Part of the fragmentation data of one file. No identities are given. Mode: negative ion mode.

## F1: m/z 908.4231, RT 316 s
30-100%: 908.4233

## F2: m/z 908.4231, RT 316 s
30-100%: 441.1925
0-10%: 297.1864 341.1761 353.2125 442.1957

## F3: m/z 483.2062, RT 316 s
30-100%: 480.2027 481.2061 483.2063

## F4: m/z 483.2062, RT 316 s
30-100%: 175.0764 192.0512 369.1427 414.1366 483.2075
10-30%: 191.0434 193.0591 202.0788 353.1170 396.1408
0-10%: 326.0830

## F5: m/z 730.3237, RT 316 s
30-100%: 730.3240

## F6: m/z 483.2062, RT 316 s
30-100%: 175.0765 192.0513 369.1428 414.1362
10-30%: 177.0323 191.0434 193.0591
0-10%: 121.0296 131.0867 133.0296 176.0244 177.0920 190.0355 202.0788 326.0872 353.1164 370.1472

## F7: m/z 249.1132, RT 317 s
30-100%: 249.1133

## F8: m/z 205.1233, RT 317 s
30-100%: 205.1233

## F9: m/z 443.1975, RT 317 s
30-100%: 443.1986
0-10%: 202.0788 343.1822 355.2191

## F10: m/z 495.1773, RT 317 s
30-100%: 495.1772

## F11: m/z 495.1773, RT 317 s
30-100%: 176.0351 206.0827 426.1513 495.1749
10-30%: 175.0277 177.0391 191.0723 192.0751 202.0788 375.1718 418.1532

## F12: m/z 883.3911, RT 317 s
30-100%: 883.3909
